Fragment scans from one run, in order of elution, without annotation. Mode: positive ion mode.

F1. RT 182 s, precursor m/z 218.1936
Tall (> 33 %): [218.1940]
Medium (8–33 %): [84.9320	125.0711	131.9802	141.8974	149.9880	154.9115	171.9410	176.9872	184.1215	194.9284	200.0902]
Short (≤ 8 %): [162.9039	194.9984]

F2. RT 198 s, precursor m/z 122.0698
Tall (> 33 %): [122.0693]
Medium (8–33 %): [99.9188	105.0393	112.9408	113.9356]
Short (≤ 8 %): [80.9118	81.9066	90.9180	94.9285	97.9030	98.9108	103.9794	115.9166]

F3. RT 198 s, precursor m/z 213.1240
Tall (> 33 %): [213.1257]
Medium (8–33 %): [84.9288	111.0100	125.9624	141.9805	142.9799	185.0020]
Short (≤ 8 %): [127.0117	129.0329	149.9152	165.0238	179.0851	192.0504	203.9721]

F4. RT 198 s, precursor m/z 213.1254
Tall (> 33 %): [125.9614	213.1246]
Medium (8–33 %): [84.9279	130.9084	131.9142	143.9749	188.9448	191.9539	195.1177]
Short (≤ 8 %): [123.0555	134.9511	150.9966	151.0462	203.0151]

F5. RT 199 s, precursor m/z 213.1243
Tall (> 33 %): [213.1239]
Medium (8–33 %): [84.9270	111.0082	125.9620	195.1103]
Short (≤ 8 %): [97.0362	130.0340	131.9020	140.8964	143.9738	163.1096	169.0516	178.9872	196.8905]

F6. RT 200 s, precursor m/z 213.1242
Tall (> 33 %): [213.1252]
Medium (8–33 %): [84.9281	111.0099	125.9616	131.9160	146.9980	179.0778	195.1100]
Short (≤ 8 %): [113.9395	129.0226	137.0761	145.0215	152.9994	155.0851]

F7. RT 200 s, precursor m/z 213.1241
Tall (> 33 %): [213.1242]
Medium (8–33 %): [84.9273	112.9901	125.9608	131.9059	143.9766]
Short (≤ 8 %): [117.9445	121.0696	144.9677	148.9911	149.9186	153.0332	190.0770	199.9649]

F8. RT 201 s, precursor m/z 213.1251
Tall (> 33 %): [213.1263]
Medium (8–33 %): [84.9292	85.9352	125.9608	130.9111	143.9746	158.9626	169.9997]
Short (≤ 8 %): [97.0356	122.9758	147.0592	147.9238	158.9067	167.0005]

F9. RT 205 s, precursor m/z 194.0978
Tall (> 33 %): [135.0186	194.1010]
Medium (8–33 %): [84.9322	99.9566	124.9447	132.8802	133.9260	151.0929	152.0127	152.0374	152.9487	154.9566	170.9509	171.0164]

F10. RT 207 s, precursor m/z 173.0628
Tall (> 33 %): [131.9793	149.9910]
Medium (8–33 %): [84.9279	87.9805	121.9937	130.9092	130.9440	131.9040	132.9095	133.9009	145.1026	151.9120	156.1157	168.8807]

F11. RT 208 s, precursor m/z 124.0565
Tall (> 33 %): [84.9299	99.9197	113.9349	117.9054]

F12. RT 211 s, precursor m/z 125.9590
Tall (> 33 %): [84.9290]
Medium (8–33 %): [102.9404]
Short (≤ 8 %): [81.0143	107.0230	115.9355	120.9618	125.9605]

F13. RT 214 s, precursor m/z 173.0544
Tall (> 33 %): [131.9783	149.9894	173.0569]
Medium (8–33 %): [84.9270	87.9838	103.9798	112.9292	125.9743	131.9061	132.8679	132.9093	143.9720	148.9167]
Short (≤ 8 %): [130.9440]

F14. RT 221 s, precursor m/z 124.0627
Tall (> 33 %): [124.0615]
Medium (8–33 %): [81.9085	107.9213	113.9354]
Short (≤ 8 %): [83.0258	100.9178	107.9975	109.9159	110.9203	115.9160	115.9390	121.9911]

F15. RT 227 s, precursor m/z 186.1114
Tall (> 33 %): [145.0812	163.0948]
Medium (8–33 %): [74.9939	76.9734	84.9290	127.0676	146.0836	163.9186	164.0932	180.0023]
Short (≤ 8 %): [107.0257	144.9713	161.9833	181.9300]

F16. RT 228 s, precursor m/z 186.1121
Tall (> 33 %): [127.0683	145.0809	163.0940]
Medium (8–33 %): [84.9314	99.0380	103.0283	114.9035	116.0004	144.9679	146.0819	164.0991	181.1040	181.9355	186.1103]

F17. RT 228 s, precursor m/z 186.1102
Tall (> 33 %): [163.0943]
Medium (8–33 %): [99.0346	102.9431	127.0678	128.0702	142.9614	145.0809	145.9973	163.9169	167.1267	181.1091	186.1130]
Short (≤ 8 %): [84.9278	145.9100]

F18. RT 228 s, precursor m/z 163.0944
Tall (> 33 %): [76.9666	116.9372	122.9373	130.0232	131.0298	140.0342	146.0832	149.0430]
Medium (8–33 %): [116.9020	121.9902	138.9802	150.9500	160.9615]

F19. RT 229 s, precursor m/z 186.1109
Tall (> 33 %): [127.0683	145.0813	163.0947]
Medium (8–33 %): [74.9930	117.9517	121.0424	143.9369	144.9698	164.0979	181.1051	186.1125]
Short (≤ 8 %): [143.9713	145.9073	163.9187]

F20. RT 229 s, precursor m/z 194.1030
Tall (> 33 %): [125.9601	135.0192	146.9637]
Medium (8–33 %): [89.0286	118.8930	131.9037	141.9328	152.0372	153.0659	161.0485	166.0327	166.9102	171.0714	183.0032]

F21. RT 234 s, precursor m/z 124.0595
Tall (> 33 %): [124.0603]
Medium (8–33 %): [115.9384]
Short (≤ 8 %): [81.9047	98.9148	99.9169	100.9153	101.9229	105.9772	108.9204	109.9148	113.9428	114.9415	116.9502	122.0070]

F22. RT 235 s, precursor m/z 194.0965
Tall (> 33 %): [135.0203	194.0977]
Medium (8–33 %): [84.9285	89.0184	125.9389	130.9778	133.0586	134.0721	134.8942	153.9302	154.9792	159.0940	164.9597	189.0234]

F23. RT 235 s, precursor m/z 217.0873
Tall (> 33 %): [217.0856]
Medium (8–33 %): [87.0322	95.0585	115.0276	133.0778	138.0700	147.0050	156.0415	158.9328	174.9492	175.9394	190.8937	194.9915]
Short (≤ 8 %): [90.8725]

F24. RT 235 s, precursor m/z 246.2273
Tall (> 33 %): [246.2272]
Medium (8–33 %): [124.0607]
Short (≤ 8 %): [116.9280	128.9588	130.9762	131.0600	140.1101	160.0609	165.9451	166.9617	204.9815	205.9403	222.1348	230.9724]

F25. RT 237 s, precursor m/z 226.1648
Tall (> 33 %): [226.1641]
Medium (8–33 %): [83.0531	84.9311	107.0636	109.0728	123.0866	143.9373	143.9740	145.9303	161.9056	165.0695	166.9755	180.1500	194.0417]

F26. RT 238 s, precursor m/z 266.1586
Tall (> 33 %): [266.1584]
Medium (8–33 %): [83.0530	179.0851	207.0792	207.1175	209.0689	249.1363]
Short (≤ 8 %): [90.9496	97.0727	121.0776	205.0599	224.8829	231.1248	232.0159]

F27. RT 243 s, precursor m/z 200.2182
Tall (> 33 %): [200.2198]
Medium (8–33 %): [84.9291	89.0319	116.1190	116.9454	121.0742	124.9419	135.9208	136.9246	158.9391	172.9866	176.9591	181.9711	182.9237]

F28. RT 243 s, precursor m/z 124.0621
Tall (> 33 %): [124.0612]
Medium (8–33 %): [113.9389]
Short (≤ 8 %): [84.9266	90.9165	98.9105	99.9198	100.9134	105.0428	109.9176	115.9394	120.9884]

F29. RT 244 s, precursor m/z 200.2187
Tall (> 33 %): [200.2188]
Medium (8–33 %): [114.9466	158.9446	159.9464]
Short (≤ 8 %): [97.9196	113.9379	137.9397	140.9331	146.9435	153.9222	167.9372	176.0294	178.0004	195.9905]

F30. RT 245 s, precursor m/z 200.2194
Tall (> 33 %): [200.2189]
Short (≤ 8 %): [92.9986	115.9544	116.1159	117.9099	128.9306	146.9368	155.0807	157.9774	158.9426	172.0726	176.9501	181.9733	194.8919]

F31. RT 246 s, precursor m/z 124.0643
Tall (> 33 %): [124.0613]
Medium (8–33 %): [99.9183]
Short (≤ 8 %): [78.9557	84.9296	109.9157	113.9425	114.9339	116.9476]

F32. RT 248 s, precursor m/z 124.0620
Tall (> 33 %): [124.0611]
Medium (8–33 %): [113.9370]
Short (≤ 8 %): [81.9094	81.9747	83.0287	84.9279	93.0051	95.0577	96.9256	107.0010	109.9142	112.9266	115.9133	117.9361]

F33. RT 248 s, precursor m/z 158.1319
Tall (> 33 %): [158.1326]
Medium (8–33 %): [114.9482	116.9473]
Short (≤ 8 %): [76.8951	84.9338	90.9471	100.9186	105.0380	120.9252	128.9253	133.0045	134.9142	134.9666	144.0457]

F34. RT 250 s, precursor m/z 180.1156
Tall (> 33 %): [180.1174]
Medium (8–33 %): [96.9445	146.0620	176.0425]
Short (≤ 8 %): [97.0361	106.0067	108.0321	119.0583	128.9451	134.9687	144.9947	153.0035	157.0429	157.9475]

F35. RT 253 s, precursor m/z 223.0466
Tall (> 33 %): [190.9814	207.0140	223.0461]
Medium (8–33 %): [137.9428	140.9377	141.9342	154.9639	155.9532	185.9527	199.0149	199.9825	204.9624	208.9944	209.9958]

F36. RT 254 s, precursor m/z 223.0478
Tall (> 33 %): [141.9357	207.0149	223.0450]
Medium (8–33 %): [145.0281	152.9136	170.9182	190.0079	191.0606	192.9785	198.9493	207.0873	208.0885	209.0110	210.1133]

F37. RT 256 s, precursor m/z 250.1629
Tall (> 33 %): [250.1655]
Medium (8–33 %): [103.0087	128.0455	155.8988	158.9048	158.9523	166.9467	183.8994	186.9086	186.9690	188.1314	191.0878	194.9913	227.9506]

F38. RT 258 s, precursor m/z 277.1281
Tall (> 33 %): [277.1283]
Medium (8–33 %): [97.0698	129.0438	135.0933	176.9854	193.9476	210.9415	212.9224	221.0900	229.9841	231.0370	235.8761	252.0330	273.9377]

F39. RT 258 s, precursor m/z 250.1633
Tall (> 33 %): [250.1656]
Medium (8–33 %): [85.0708	123.0676	153.0367	159.0049	166.9230	178.0382	202.9412	218.0892	227.0119	231.0071]
Short (≤ 8 %): [142.9439	192.1160	222.8663]

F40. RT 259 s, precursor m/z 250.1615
Tall (> 33 %): [250.1613]
Medium (8–33 %): [93.9436	228.9352	245.9549]
Short (≤ 8 %): [115.9360	130.9790	137.8899	138.9769	139.0580	143.9712	163.0172	174.8680	196.9223	225.0166]

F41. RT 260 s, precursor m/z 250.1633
Tall (> 33 %): [250.1636]
Medium (8–33 %): [153.0294]
Short (≤ 8 %): [139.0576	148.0318	166.9194	172.0180	174.8899	184.9299	193.0460	205.0193	205.0627	205.1437	227.9572	243.9382]

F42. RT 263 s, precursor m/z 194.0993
Tall (> 33 %): [194.0985]
Medium (8–33 %): [135.0212	135.0973	138.9862]
Short (≤ 8 %): [84.9971	89.0304	96.9661	107.0567	123.0881	133.8981	172.9573	175.1239	179.0626	179.1296]

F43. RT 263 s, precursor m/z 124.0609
Tall (> 33 %): [124.0607]
Medium (8–33 %): [99.9195	113.9373	114.9383]
Short (≤ 8 %): [84.9315	90.9196	95.0574	109.9826	110.9096	115.9371]

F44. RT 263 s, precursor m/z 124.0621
Tall (> 33 %): [124.0614]
Short (≤ 8 %): [81.9081	82.9064	83.0286	84.9281	99.9195	105.0414	106.9476	113.9334	115.9362	116.9422]

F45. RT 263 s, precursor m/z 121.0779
Tall (> 33 %): [79.9091	80.9135	107.9191	112.9371]
Medium (8–33 %): [81.0389	81.9058]

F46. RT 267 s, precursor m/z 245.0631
Tall (> 33 %): [124.0619	245.0613]
Medium (8–33 %): [131.0451	139.9263	148.0645	156.0656	184.9238	188.0221	190.8589	203.0024	207.0557	223.9815	231.1188	233.1116]

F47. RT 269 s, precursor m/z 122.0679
Tall (> 33 %): [122.0712]
Medium (8–33 %): [99.9180	105.0462	112.9381	113.9351]
Short (≤ 8 %): [80.9076	81.9067	83.9828	84.9175	87.9923	106.0368	108.9304	109.9158	117.9305]

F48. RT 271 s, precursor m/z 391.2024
Tall (> 33 %): [391.2010]
Medium (8–33 %): [123.0935	145.0527	146.0273	150.0168	176.9866	241.9756	254.0910	276.0244	281.8932	285.9320	330.9854	381.7339	387.9912]

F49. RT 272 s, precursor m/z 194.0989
Tall (> 33 %): [135.0190	194.0971]
Medium (8–33 %): [84.9268	87.0151	116.9934	123.0188	133.9466	165.0519]
Short (≤ 8 %): [107.9318	136.9133	152.9263	167.0011	171.9755	187.9010]

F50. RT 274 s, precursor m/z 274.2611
Tall (> 33 %): [274.2608]
Medium (8–33 %): [84.9284	235.0697	250.9193	263.0075]
Short (≤ 8 %): [101.0277	106.0628	123.0905	171.0159	176.8983	234.9829	239.0529	246.1007	254.9657]

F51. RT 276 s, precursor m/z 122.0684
Tall (> 33 %): [122.0709]
Medium (8–33 %): [80.9091	99.9192	103.9797	112.9397	113.9367]
Short (≤ 8 %): [95.9214	99.9554	117.9102]

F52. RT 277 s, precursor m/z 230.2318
Tall (> 33 %): [230.2308]
Medium (8–33 %): [95.0571	142.9536	146.0229	149.9159	185.9325	188.9080	194.0730	206.0820	207.9470	212.9661]
Short (≤ 8 %): [121.0744	163.9669	169.8485]

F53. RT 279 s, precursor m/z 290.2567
Tall (> 33 %): [290.2569]
Medium (8–33 %): [97.0342	119.0563	124.0933	138.9782	144.9059	206.9588	215.0758	220.9107	233.0845	242.2379	250.9554	253.1310	261.0843]

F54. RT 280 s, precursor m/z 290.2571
Tall (> 33 %): [290.2581]
Medium (8–33 %): [242.2336]
Short (≤ 8 %): [85.0735	98.9582	111.0520	122.0535	141.0690	177.8828	195.0807	226.9112	243.2279	246.1350	265.8748	286.9749]

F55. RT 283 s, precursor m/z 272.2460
Tall (> 33 %): [99.0155	254.2382	272.2446]
Medium (8–33 %): [82.9738	88.0460	93.0425	116.0492	138.9795	188.8015	196.0717	207.8721	224.9186	244.1036	262.1206]

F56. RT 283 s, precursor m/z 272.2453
Tall (> 33 %): [254.2327	272.2470]
Medium (8–33 %): [101.0326	123.0573	130.9000	138.9789	158.9102	181.1008	212.0789	220.9321	227.9936	250.0247	255.1997	256.2325]

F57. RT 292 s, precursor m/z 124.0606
Tall (> 33 %): [124.0606]
Short (≤ 8 %): [97.9280	105.9768	114.9293	115.9136	121.9928]

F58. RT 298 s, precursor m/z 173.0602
Tall (> 33 %): [131.9057	131.9785	149.9164	149.9911	173.0584]
Medium (8–33 %): [84.9276	85.0334	87.9831	89.8760	108.9581	109.0689	125.0318	132.9385	155.0483]

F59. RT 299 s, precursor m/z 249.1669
Tall (> 33 %): [249.1690]
Medium (8–33 %): [112.9689	130.0406	130.9725	132.9648	147.8776	179.0549	202.8584	204.8664	204.9271	208.9444	217.0643	226.9433	234.8329]

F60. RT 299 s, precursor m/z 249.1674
Tall (> 33 %): [249.1687]
Medium (8–33 %): [156.0484	185.0887	219.0431	237.0693]
Short (≤ 8 %): [134.9161	165.0660	178.9830	186.8526	188.9290	190.9923	218.8739	225.0599	244.0894]

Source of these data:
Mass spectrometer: maXis
Sample: run type: blank
Dataset: 20200205 FecalKit LCMS Evaluation
